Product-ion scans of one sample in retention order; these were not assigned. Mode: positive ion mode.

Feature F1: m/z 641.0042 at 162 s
602.022 -> 1000,
640.999 -> 204,
603.038 -> 70,
540.002 -> 67,
582.017 -> 64,
622.035 -> 49,
540.997 -> 44,
253.069 -> 38,
310.912 -> 38,
452.230 -> 38

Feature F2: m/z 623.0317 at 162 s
623.032 -> 1000,
540.007 -> 938,
477.989 -> 373,
558.018 -> 321,
475.995 -> 207,
393.970 -> 187,
455.987 -> 169,
413.978 -> 129,
415.972 -> 121,
541.009 -> 111,
331.954 -> 105,
351.959 -> 81,
289.943 -> 62,
457.984 -> 59,
353.956 -> 49,
478.989 -> 45,
373.964 -> 44,
287.949 -> 42,
395.967 -> 38

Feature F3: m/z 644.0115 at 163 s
644.009 -> 1000,
602.021 -> 587,
582.008 -> 103,
603.030 -> 101,
518.007 -> 67,
562.019 -> 62,
563.023 -> 57,
460.988 -> 43,
583.022 -> 42,
456.004 -> 39,
538.009 -> 38,
594.146 -> 37,
310.986 -> 36,
237.924 -> 36,
640.977 -> 36

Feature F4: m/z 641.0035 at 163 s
602.027 -> 1000,
641.009 -> 204,
603.032 -> 195,
582.012 -> 85,
455.991 -> 75,
541.022 -> 45,
619.972 -> 45,
539.998 -> 43,
293.081 -> 37,
434.867 -> 37,
604.032 -> 35,
459.802 -> 34,
320.996 -> 32,
461.317 -> 31

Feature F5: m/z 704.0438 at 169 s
644.013 -> 1000,
602.024 -> 253,
645.005 -> 164,
622.025 -> 78,
582.011 -> 51,
685.975 -> 47,
370.442 -> 43

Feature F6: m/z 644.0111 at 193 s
644.012 -> 1000,
602.021 -> 475,
582.017 -> 145,
603.025 -> 140,
517.999 -> 124,
637.971 -> 61,
460.395 -> 48,
542.016 -> 42,
373.964 -> 40,
242.123 -> 37,
562.026 -> 35,
391.977 -> 34,
394.957 -> 34,
540.013 -> 34,
557.957 -> 34,
264.948 -> 33,
336.960 -> 33

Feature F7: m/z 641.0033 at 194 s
602.023 -> 1000,
603.039 -> 225,
641.008 -> 208,
540.008 -> 129,
602.085 -> 75,
622.030 -> 73,
604.032 -> 57,
156.082 -> 47,
268.918 -> 46,
270.991 -> 46,
273.036 -> 45,
619.971 -> 45

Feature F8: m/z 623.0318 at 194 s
540.006 -> 1000,
623.032 -> 999,
477.989 -> 387,
558.016 -> 362,
475.993 -> 217,
393.971 -> 216,
455.987 -> 184,
413.976 -> 145,
415.973 -> 140,
331.954 -> 121,
541.008 -> 112,
351.960 -> 75,
289.943 -> 68,
457.982 -> 58,
353.955 -> 46,
478.984 -> 44,
559.021 -> 41,
373.964 -> 40,
395.967 -> 40,
329.957 -> 39,
290.927 -> 37,
287.947 -> 36

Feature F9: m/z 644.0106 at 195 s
644.010 -> 1000,
602.025 -> 879,
540.007 -> 115,
603.031 -> 114,
582.021 -> 85,
308.944 -> 77,
457.995 -> 77,
622.030 -> 77,
435.992 -> 76,
538.019 -> 66,
595.801 -> 65,
518.004 -> 63,
521.996 -> 63,
203.947 -> 59,
367.162 -> 51,
529.233 -> 51,
234.940 -> 51,
566.139 -> 51,
215.061 -> 50,
413.991 -> 50,
332.957 -> 49,
332.996 -> 49

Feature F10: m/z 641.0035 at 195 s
602.023 -> 1000,
603.031 -> 149,
641.005 -> 138,
518.005 -> 48,
540.008 -> 46,
519.999 -> 44,
637.989 -> 37,
582.020 -> 36,
581.986 -> 35

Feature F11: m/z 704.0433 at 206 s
644.011 -> 1000,
602.023 -> 115,
622.036 -> 87,
645.015 -> 81,
284.890 -> 47,
206.102 -> 45

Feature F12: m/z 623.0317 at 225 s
540.006 -> 1000,
623.032 -> 987,
477.989 -> 375,
558.016 -> 324,
393.971 -> 219,
475.994 -> 209,
455.988 -> 186,
413.977 -> 136,
415.973 -> 131,
541.009 -> 121,
331.954 -> 110,
351.961 -> 80,
457.983 -> 67,
289.943 -> 55,
478.988 -> 49,
353.954 -> 44,
395.966 -> 43,
559.018 -> 39,
291.939 -> 39,
333.950 -> 39,
373.965 -> 39,
287.947 -> 38

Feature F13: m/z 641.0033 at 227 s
602.024 -> 1000,
603.030 -> 150,
582.018 -> 68,
622.029 -> 54,
150.984 -> 46,
583.026 -> 42,
121.099 -> 40

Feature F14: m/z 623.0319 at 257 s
540.006 -> 1000,
623.031 -> 974,
477.989 -> 383,
558.016 -> 336,
393.970 -> 238,
475.993 -> 219,
455.987 -> 195,
413.977 -> 137,
415.973 -> 130,
541.009 -> 120,
331.954 -> 107,
351.960 -> 82,
289.943 -> 72,
457.983 -> 56,
353.956 -> 45,
291.938 -> 44,
478.988 -> 43,
287.948 -> 42,
559.019 -> 38,
269.936 -> 38,
395.965 -> 38

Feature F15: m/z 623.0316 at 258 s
540.006 -> 1000,
623.031 -> 954,
477.989 -> 427,
558.016 -> 346,
475.993 -> 248,
393.970 -> 222,
455.987 -> 200,
415.973 -> 145,
413.977 -> 143,
541.008 -> 126,
331.953 -> 104,
351.960 -> 85,
289.944 -> 81,
457.985 -> 70,
395.968 -> 51,
353.956 -> 48,
329.958 -> 48,
478.987 -> 47,
269.937 -> 46,
287.949 -> 43,
290.928 -> 43,
373.964 -> 41

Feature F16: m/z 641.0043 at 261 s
602.013 -> 1000,
603.031 -> 253,
553.017 -> 175,
640.995 -> 163,
582.025 -> 142,
585.009 -> 123,
151.979 -> 121,
296.879 -> 120,
327.999 -> 118,
383.017 -> 118,
506.989 -> 116

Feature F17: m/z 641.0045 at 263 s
602.022 -> 1000,
641.002 -> 149,
518.004 -> 88,
553.973 -> 81,
221.140 -> 68,
538.009 -> 68,
353.037 -> 65,
509.017 -> 65,
522.938 -> 64,
237.034 -> 60,
582.034 -> 60

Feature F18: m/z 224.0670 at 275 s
209.012 -> 1000,
207.032 -> 857,
169.033 -> 574,
190.996 -> 274,
191.997 -> 217,
132.962 -> 205,
149.020 -> 186,
118.922 -> 179

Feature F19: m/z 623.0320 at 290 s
540.007 -> 1000,
623.032 -> 989,
477.989 -> 385,
558.016 -> 332,
393.971 -> 225,
475.994 -> 221,
455.987 -> 188,
413.978 -> 136,
415.972 -> 124,
541.008 -> 119,
331.954 -> 116,
351.962 -> 77,
289.943 -> 64,
457.982 -> 59,
353.955 -> 56,
290.930 -> 46,
287.947 -> 45,
559.022 -> 43,
269.938 -> 41,
329.959 -> 38,
478.984 -> 38,
395.967 -> 36

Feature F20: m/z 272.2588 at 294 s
254.249 -> 1000,
255.250 -> 236,
100.077 -> 128,
272.255 -> 116,
224.238 -> 108,
212.243 -> 68,
210.923 -> 57,
121.025 -> 56,
183.101 -> 49,
203.004 -> 47,
256.268 -> 45,
257.268 -> 45,
165.005 -> 44,
133.103 -> 43,
181.043 -> 43,
209.073 -> 40,
132.962 -> 39

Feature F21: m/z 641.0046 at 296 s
133.969 -> 1000,
602.020 -> 735,
151.983 -> 343,
603.037 -> 214,
204.072 -> 163,
604.024 -> 156,
593.975 -> 139,
152.993 -> 137,
568.986 -> 130,
145.010 -> 128,
177.012 -> 128,
421.032 -> 128,
359.013 -> 126,
529.056 -> 126

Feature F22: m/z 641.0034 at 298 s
602.022 -> 1000,
133.084 -> 375,
174.999 -> 323,
151.984 -> 222,
603.008 -> 215,
156.990 -> 211,
557.025 -> 205,
622.043 -> 205,
115.961 -> 182,
133.969 -> 180,
641.003 -> 151,
175.026 -> 145,
351.254 -> 143,
157.943 -> 139,
230.070 -> 139,
328.005 -> 139

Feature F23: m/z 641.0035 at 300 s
602.020 -> 1000,
133.085 -> 391,
603.035 -> 362,
115.960 -> 310,
134.089 -> 211,
151.985 -> 211,
567.040 -> 202,
518.031 -> 200,
175.094 -> 193,
156.987 -> 182,
152.979 -> 168,
187.101 -> 162,
536.902 -> 153,
117.091 -> 151,
641.004 -> 151,
507.028 -> 142,
511.025 -> 141,
174.092 -> 139,
207.127 -> 137,
194.994 -> 130,
283.136 -> 124,
185.003 -> 122

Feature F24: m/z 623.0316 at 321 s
540.005 -> 1000,
623.032 -> 956,
477.989 -> 401,
558.016 -> 337,
475.994 -> 226,
393.971 -> 214,
455.987 -> 188,
413.977 -> 140,
415.973 -> 127,
331.954 -> 124,
541.009 -> 112,
351.961 -> 87,
289.943 -> 65,
457.984 -> 59,
291.940 -> 48,
478.989 -> 45,
269.937 -> 43,
353.956 -> 41,
290.928 -> 41,
395.966 -> 41,
287.948 -> 40,
333.949 -> 40

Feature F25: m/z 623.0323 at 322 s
540.006 -> 1000,
623.032 -> 995,
477.990 -> 390,
558.018 -> 319,
475.993 -> 218,
393.971 -> 199,
455.987 -> 181,
413.977 -> 129,
415.973 -> 126,
541.009 -> 108,
331.954 -> 103,
351.959 -> 80,
457.984 -> 63,
289.944 -> 62,
329.958 -> 42,
373.965 -> 42,
290.928 -> 41,
287.948 -> 40,
269.938 -> 38,
353.957 -> 37

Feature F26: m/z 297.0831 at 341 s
283.031 -> 1000,
267.000 -> 505,
225.044 -> 339,
282.279 -> 328,
284.030 -> 253,
281.052 -> 232,
285.026 -> 134,
267.997 -> 120,
265.022 -> 116,
248.989 -> 75,
227.022 -> 73,
266.021 -> 70,
282.051 -> 66,
226.043 -> 65,
268.996 -> 53,
247.016 -> 42,
209.014 -> 41,
207.030 -> 40

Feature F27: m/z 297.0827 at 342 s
283.029 -> 1000,
282.278 -> 603,
267.001 -> 523,
285.031 -> 293,
225.042 -> 283,
267.998 -> 220,
284.028 -> 211,
107.050 -> 209,
265.019 -> 142,
281.053 -> 116,
282.053 -> 83,
269.001 -> 79,
227.024 -> 73,
149.060 -> 61,
226.044 -> 53,
286.012 -> 53,
229.007 -> 49,
158.064 -> 48,
109.060 -> 46,
207.030 -> 44,
111.968 -> 43,
121.065 -> 43

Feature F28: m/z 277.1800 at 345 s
147.045 -> 1000,
203.105 -> 213,
165.056 -> 146,
217.161 -> 133,
259.162 -> 89,
201.053 -> 84,
232.182 -> 80,
119.047 -> 76,
204.112 -> 69,
234.950 -> 54,
251.061 -> 54,
155.010 -> 53,
148.046 -> 47,
179.098 -> 47,
260.174 -> 47,
201.085 -> 46,
188.085 -> 45,
167.937 -> 44,
202.060 -> 44,
219.053 -> 44,
194.849 -> 43

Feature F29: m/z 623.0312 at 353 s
540.006 -> 1000,
623.032 -> 993,
477.989 -> 391,
558.016 -> 336,
475.992 -> 229,
455.987 -> 208,
393.970 -> 207,
415.972 -> 138,
413.976 -> 130,
331.953 -> 119,
541.008 -> 118,
351.961 -> 75,
457.983 -> 67,
289.943 -> 63,
353.954 -> 51,
478.989 -> 46,
269.937 -> 42,
290.929 -> 42,
395.967 -> 41,
291.939 -> 41,
329.957 -> 40,
559.019 -> 40

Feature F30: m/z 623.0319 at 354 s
623.032 -> 1000,
540.006 -> 975,
477.990 -> 377,
558.018 -> 319,
475.993 -> 208,
393.970 -> 197,
455.988 -> 180,
413.977 -> 140,
415.972 -> 132,
541.008 -> 113,
331.954 -> 106,
351.961 -> 78,
289.943 -> 64,
457.985 -> 58,
353.955 -> 47,
290.928 -> 45,
287.946 -> 41,
559.017 -> 39,
291.939 -> 39,
478.986 -> 38,
269.938 -> 38,
395.965 -> 37

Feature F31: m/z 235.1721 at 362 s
235.170 -> 1000,
179.107 -> 876,
180.111 -> 152,
204.945 -> 86,
174.874 -> 61,
170.946 -> 61,
219.139 -> 59,
163.074 -> 55,
188.929 -> 53,
150.934 -> 47,
222.143 -> 46,
212.975 -> 40,
230.955 -> 40,
160.964 -> 39,
131.083 -> 38,
161.099 -> 38,
123.044 -> 37,
156.100 -> 37,
233.108 -> 37,
186.105 -> 36

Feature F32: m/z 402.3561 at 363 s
283.264 -> 1000,
133.971 -> 498,
151.980 -> 278,
284.267 -> 188,
115.962 -> 161,
247.935 -> 144,
373.968 -> 137,
116.973 -> 101,
131.974 -> 91,
246.921 -> 85,
355.952 -> 78,
351.963 -> 68,
333.949 -> 64,
274.932 -> 63,
375.958 -> 63,
393.973 -> 62,
229.926 -> 59,
331.951 -> 58,
309.952 -> 56,
298.972 -> 54,
395.966 -> 54,
329.957 -> 47

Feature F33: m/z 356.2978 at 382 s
133.068 -> 1000,
340.357 -> 965,
119.052 -> 771,
151.077 -> 759,
96.995 -> 465,
101.042 -> 448,
149.065 -> 440,
314.339 -> 383,
115.056 -> 366,
296.287 -> 346,
341.361 -> 331,
103.021 -> 311,
135.046 -> 301,
157.104 -> 264,
97.049 -> 256,
315.269 -> 256,
105.041 -> 236,
233.023 -> 234,
106.088 -> 231,
297.265 -> 219,
165.097 -> 211,
212.980 -> 211

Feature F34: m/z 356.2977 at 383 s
340.358 -> 1000,
133.068 -> 733,
119.054 -> 577,
151.080 -> 472,
147.082 -> 380,
204.948 -> 326,
149.060 -> 290,
314.343 -> 283,
137.062 -> 269,
165.095 -> 261,
115.058 -> 250,
161.098 -> 228,
120.058 -> 220,
279.249 -> 203,
296.296 -> 191,
163.081 -> 187,
184.016 -> 181,
315.265 -> 177,
175.084 -> 172,
243.023 -> 172,
102.093 -> 166,
135.068 -> 164

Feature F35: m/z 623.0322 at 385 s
623.032 -> 1000,
540.006 -> 969,
477.990 -> 361,
558.016 -> 324,
475.993 -> 223,
393.971 -> 214,
455.988 -> 182,
415.973 -> 134,
413.977 -> 120,
541.008 -> 112,
331.954 -> 103,
351.960 -> 89,
457.982 -> 67,
289.944 -> 64,
478.989 -> 45,
395.967 -> 43,
353.956 -> 42,
559.021 -> 41,
125.992 -> 41,
373.965 -> 37,
290.928 -> 36,
269.939 -> 36

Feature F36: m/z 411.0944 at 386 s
411.093 -> 1000,
227.039 -> 170,
225.044 -> 80,
228.045 -> 80,
301.065 -> 69,
226.046 -> 63,
302.060 -> 60,
229.047 -> 53,
176.973 -> 44,
300.070 -> 38,
152.978 -> 38,
224.055 -> 35,
286.969 -> 35,
247.933 -> 34,
297.278 -> 32,
133.972 -> 30,
359.260 -> 28,
168.053 -> 27,
169.031 -> 27,
336.835 -> 27,
186.975 -> 27,
327.158 -> 26

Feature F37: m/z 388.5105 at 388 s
225.043 -> 1000,
299.063 -> 354,
223.066 -> 327,
226.042 -> 243,
151.983 -> 221,
300.056 -> 134,
115.958 -> 99,
204.949 -> 97,
133.970 -> 95,
227.044 -> 93,
228.025 -> 84,
149.023 -> 80,
169.040 -> 74,
301.070 -> 65,
325.328 -> 64,
355.186 -> 61,
207.030 -> 55,
131.978 -> 55,
123.122 -> 54,
373.964 -> 53,
298.968 -> 52,
113.965 -> 52

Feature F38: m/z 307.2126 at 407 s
171.015 -> 1000,
155.019 -> 419,
172.013 -> 218,
173.012 -> 154,
137.010 -> 106,
305.303 -> 93,
223.118 -> 74,
239.109 -> 68,
153.005 -> 60,
139.028 -> 53,
121.012 -> 49,
157.002 -> 38,
157.975 -> 36,
226.895 -> 35,
178.039 -> 34,
131.974 -> 32,
240.906 -> 32,
97.971 -> 32

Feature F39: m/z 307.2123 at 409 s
171.014 -> 1000,
155.019 -> 248,
172.017 -> 165,
223.121 -> 92,
173.010 -> 80,
121.013 -> 77,
239.114 -> 68,
137.008 -> 54,
153.006 -> 47,
305.301 -> 43,
157.000 -> 37,
189.024 -> 33

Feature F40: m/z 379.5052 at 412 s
133.969 -> 1000,
115.960 -> 453,
363.321 -> 377,
151.981 -> 291,
131.972 -> 223,
129.047 -> 180,
134.974 -> 168,
373.966 -> 168,
289.945 -> 156,
196.973 -> 137,
116.964 -> 130,
290.932 -> 124,
357.207 -> 124,
317.153 -> 113,
152.939 -> 109,
347.288 -> 107,
361.199 -> 106,
186.147 -> 105,
244.068 -> 105,
239.999 -> 101,
233.854 -> 100,
113.967 -> 99

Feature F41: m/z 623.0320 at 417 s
540.006 -> 1000,
623.032 -> 970,
477.989 -> 363,
558.017 -> 342,
475.994 -> 221,
393.971 -> 212,
455.988 -> 182,
415.972 -> 155,
413.976 -> 144,
541.009 -> 109,
331.954 -> 106,
351.960 -> 91,
457.983 -> 67,
289.945 -> 66,
353.954 -> 51,
478.986 -> 49,
287.948 -> 48,
291.941 -> 47,
329.958 -> 44,
395.966 -> 42,
373.965 -> 42,
559.021 -> 42

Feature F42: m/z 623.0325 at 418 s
623.032 -> 1000,
540.006 -> 971,
477.990 -> 351,
558.017 -> 330,
475.994 -> 214,
393.971 -> 192,
455.987 -> 184,
413.976 -> 147,
415.973 -> 137,
331.953 -> 110,
541.008 -> 110,
351.961 -> 78,
289.943 -> 60,
457.984 -> 57,
287.948 -> 49,
353.954 -> 47,
329.959 -> 45,
373.965 -> 42,
291.938 -> 40,
269.937 -> 40,
395.966 -> 39,
290.926 -> 39

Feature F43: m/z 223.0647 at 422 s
132.959 -> 1000,
191.002 -> 627,
131.975 -> 545,
155.978 -> 455,
209.010 -> 438,
177.955 -> 362,
137.967 -> 312,
207.031 -> 312,
208.032 -> 248,
149.986 -> 226,
141.935 -> 205,
97.970 -> 190,
125.068 -> 177,
158.114 -> 166,
136.046 -> 159,
96.942 -> 157,
141.963 -> 157,
188.957 -> 155,
145.065 -> 151,
153.991 -> 147,
143.954 -> 144

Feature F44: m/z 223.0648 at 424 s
155.974 -> 1000,
209.016 -> 665,
207.034 -> 651,
191.007 -> 637,
177.956 -> 556,
132.961 -> 448,
208.035 -> 412,
131.974 -> 339,
192.001 -> 258,
169.033 -> 241,
115.982 -> 219,
210.016 -> 201,
212.971 -> 195,
154.991 -> 182,
208.988 -> 168,
156.975 -> 160,
99.949 -> 158,
155.017 -> 156,
218.954 -> 146,
134.979 -> 134,
138.881 -> 134,
113.966 -> 132

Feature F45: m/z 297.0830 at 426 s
283.031 -> 1000,
267.000 -> 575,
225.042 -> 455,
284.034 -> 233,
256.261 -> 233,
281.050 -> 232,
265.019 -> 180,
268.003 -> 137,
285.029 -> 124,
226.047 -> 99,
285.004 -> 98,
268.983 -> 92,
248.987 -> 84,
266.019 -> 78,
167.954 -> 72,
282.056 -> 70,
286.033 -> 60,
202.966 -> 56,
229.005 -> 56,
227.043 -> 55,
247.018 -> 54,
257.276 -> 53

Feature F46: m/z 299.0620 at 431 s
299.061 -> 1000,
283.030 -> 861,
267.000 -> 800,
284.029 -> 442,
225.046 -> 325,
268.999 -> 224,
265.014 -> 218,
267.999 -> 165,
281.045 -> 156,
282.285 -> 142,
149.943 -> 141,
285.026 -> 121,
227.031 -> 97,
123.118 -> 89,
247.013 -> 87,
227.068 -> 82,
207.141 -> 75,
226.041 -> 68,
199.009 -> 63

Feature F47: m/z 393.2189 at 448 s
347.186 -> 1000,
327.163 -> 853,
329.174 -> 610,
365.195 -> 355,
325.148 -> 350,
307.134 -> 340,
309.155 -> 314,
311.169 -> 236,
348.192 -> 224,
328.169 -> 146,
346.197 -> 143,
149.025 -> 140,
305.143 -> 121,
174.994 -> 120,
330.179 -> 118,
366.200 -> 102,
189.010 -> 95,
326.149 -> 94,
308.138 -> 75,
257.088 -> 64,
148.988 -> 64,
277.110 -> 64

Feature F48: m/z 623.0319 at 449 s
540.006 -> 1000,
623.032 -> 919,
477.989 -> 399,
558.016 -> 323,
475.993 -> 240,
393.970 -> 237,
455.988 -> 193,
413.978 -> 156,
415.973 -> 125,
541.009 -> 123,
331.954 -> 109,
351.961 -> 87,
289.943 -> 74,
457.983 -> 74,
353.954 -> 47,
478.989 -> 44,
329.957 -> 43,
269.936 -> 42,
395.968 -> 41,
559.020 -> 40,
373.966 -> 40,
287.948 -> 39

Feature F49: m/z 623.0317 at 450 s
623.032 -> 1000,
540.006 -> 975,
477.990 -> 350,
558.016 -> 316,
475.994 -> 235,
393.971 -> 193,
455.989 -> 191,
413.978 -> 131,
415.973 -> 129,
541.008 -> 114,
331.954 -> 102,
351.960 -> 79,
289.944 -> 57,
457.982 -> 56,
478.987 -> 47,
287.949 -> 40,
353.957 -> 40,
559.017 -> 40

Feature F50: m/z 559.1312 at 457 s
559.132 -> 1000,
225.043 -> 129,
226.045 -> 120,
227.038 -> 109,
299.061 -> 105,
357.065 -> 94,
301.058 -> 89,
224.065 -> 65,
355.076 -> 65,
287.008 -> 65,
302.063 -> 44,
303.023 -> 43,
282.056 -> 43,
223.063 -> 40,
373.094 -> 39,
300.060 -> 33,
557.396 -> 32,
281.056 -> 32,
374.071 -> 28,
285.016 -> 28,
305.019 -> 25,
149.980 -> 25

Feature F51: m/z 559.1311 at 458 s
559.131 -> 1000,
301.060 -> 73,
357.068 -> 71,
225.046 -> 62,
223.065 -> 59,
287.008 -> 38,
356.071 -> 36,
227.040 -> 35,
300.063 -> 35,
299.063 -> 34,
285.010 -> 33,
224.065 -> 33,
226.044 -> 33,
358.071 -> 30,
355.071 -> 22,
302.061 -> 22,
286.010 -> 17,
305.018 -> 17,
359.065 -> 13,
375.080 -> 12,
228.041 -> 11,
303.022 -> 10

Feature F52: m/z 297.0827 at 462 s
283.032 -> 1000,
266.999 -> 717,
285.026 -> 296,
225.042 -> 290,
284.031 -> 161,
281.051 -> 145,
265.020 -> 138,
227.025 -> 132,
226.045 -> 88,
268.002 -> 79,
282.047 -> 78,
268.998 -> 62,
266.023 -> 58,
109.101 -> 44,
203.883 -> 39,
286.011 -> 38,
295.155 -> 33,
134.019 -> 33,
248.989 -> 32,
210.990 -> 30

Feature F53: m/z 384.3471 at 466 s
167.056 -> 1000,
299.061 -> 943,
149.046 -> 250,
283.031 -> 162,
225.044 -> 100,
266.999 -> 81,
338.347 -> 71,
281.055 -> 68,
135.118 -> 56,
147.062 -> 48,
300.058 -> 48,
111.118 -> 42,
199.168 -> 35,
265.013 -> 34,
304.305 -> 32,
315.271 -> 31,
324.339 -> 31,
186.099 -> 30,
277.904 -> 30

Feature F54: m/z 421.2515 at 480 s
375.220 -> 1000,
355.193 -> 704,
357.209 -> 594,
337.181 -> 351,
353.178 -> 269,
393.233 -> 245,
356.199 -> 227,
189.010 -> 191,
376.220 -> 182,
374.224 -> 166,
174.991 -> 164,
339.199 -> 158,
335.166 -> 140,
193.067 -> 112,
394.238 -> 96,
177.004 -> 91,
165.019 -> 81,
354.179 -> 81,
333.154 -> 74,
190.014 -> 71,
299.131 -> 70,
285.113 -> 69

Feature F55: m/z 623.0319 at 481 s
540.006 -> 1000,
623.032 -> 905,
477.989 -> 373,
558.016 -> 348,
475.993 -> 244,
393.971 -> 215,
455.988 -> 182,
413.976 -> 148,
415.972 -> 145,
331.954 -> 131,
541.008 -> 128,
351.961 -> 80,
289.943 -> 70,
457.984 -> 61,
353.954 -> 50,
478.990 -> 49,
373.964 -> 46,
329.959 -> 42,
287.948 -> 42,
395.965 -> 40,
559.020 -> 40,
269.937 -> 39

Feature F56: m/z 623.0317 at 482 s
540.006 -> 1000,
623.033 -> 980,
477.989 -> 392,
558.017 -> 333,
393.971 -> 230,
475.994 -> 225,
455.987 -> 205,
413.977 -> 157,
415.972 -> 136,
541.009 -> 129,
331.954 -> 114,
351.962 -> 75,
289.945 -> 69,
457.984 -> 57,
559.020 -> 50,
353.956 -> 46,
395.967 -> 46,
478.985 -> 44,
329.960 -> 43,
333.950 -> 41,
269.936 -> 41,
287.949 -> 41

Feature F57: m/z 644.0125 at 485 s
171.014 -> 1000,
391.306 -> 356,
155.019 -> 281,
172.016 -> 155,
156.016 -> 115,
121.013 -> 95,
172.991 -> 90,
392.305 -> 73,
393.316 -> 72,
137.008 -> 69,
162.043 -> 45,
197.079 -> 43,
190.026 -> 41

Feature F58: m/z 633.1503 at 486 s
633.149 -> 1000,
356.073 -> 153,
223.063 -> 149,
357.072 -> 114,
299.062 -> 91,
300.064 -> 88,
287.009 -> 82,
225.057 -> 81,
361.027 -> 71,
301.061 -> 68,
285.012 -> 66,
358.067 -> 60,
227.042 -> 50,
303.020 -> 47,
375.081 -> 44,
360.031 -> 41,
226.048 -> 37,
305.023 -> 36,
224.062 -> 36,
355.074 -> 35,
286.004 -> 33,
359.028 -> 32

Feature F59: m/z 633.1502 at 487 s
633.150 -> 1000,
357.068 -> 118,
355.070 -> 66,
299.063 -> 64,
301.060 -> 62,
356.071 -> 60,
223.064 -> 57,
287.008 -> 47,
225.060 -> 46,
358.069 -> 45,
300.063 -> 39,
361.027 -> 38,
285.010 -> 35,
224.064 -> 33,
227.042 -> 29,
286.012 -> 27,
373.098 -> 24,
359.030 -> 20,
360.029 -> 19,
226.047 -> 18,
305.019 -> 18,
302.060 -> 16

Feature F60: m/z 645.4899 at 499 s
645.489 -> 1000,
225.040 -> 48,
371.085 -> 40,
355.071 -> 40,
643.550 -> 30,
255.263 -> 29,
604.486 -> 28,
189.094 -> 26,
495.175 -> 26,
131.977 -> 23,
491.366 -> 23

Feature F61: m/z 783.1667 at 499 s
783.170 -> 1000,
184.076 -> 198,
356.070 -> 169,
355.068 -> 112,
223.067 -> 99,
357.076 -> 97,
299.060 -> 88,
224.065 -> 77,
781.182 -> 65,
286.010 -> 60,
227.040 -> 58,
300.058 -> 58,
225.061 -> 55,
167.058 -> 53,
359.028 -> 49,
301.060 -> 45,
360.028 -> 44,
361.027 -> 44,
285.011 -> 39,
430.100 -> 34,
371.098 -> 32,
227.063 -> 30

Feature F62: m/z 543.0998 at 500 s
543.101 -> 1000,
226.042 -> 53,
299.063 -> 49,
300.062 -> 48,
301.060 -> 42,
225.053 -> 39,
227.041 -> 34,
167.055 -> 28,
421.000 -> 21,
283.048 -> 20,
228.056 -> 20,
224.066 -> 18,
303.056 -> 17,
417.037 -> 14,
540.534 -> 14,
256.265 -> 11,
223.064 -> 10,
359.029 -> 10,
277.112 -> 10,
284.283 -> 10,
302.056 -> 9,
212.246 -> 9

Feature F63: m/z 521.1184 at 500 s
299.063 -> 1000,
225.044 -> 990,
223.064 -> 375,
167.056 -> 216,
300.064 -> 184,
226.044 -> 153,
344.975 -> 147,
281.049 -> 133,
227.036 -> 119,
301.059 -> 98,
224.064 -> 92,
418.991 -> 77,
415.035 -> 63,
239.094 -> 59,
359.036 -> 59,
345.974 -> 47,
283.026 -> 40,
302.059 -> 40,
207.033 -> 37,
149.042 -> 34,
169.052 -> 33

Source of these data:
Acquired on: maXis
Method: positive ESI, C18, maXis qTOF
Run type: blank
Dataset: BileAcid - AnimalExtracts 88 positive
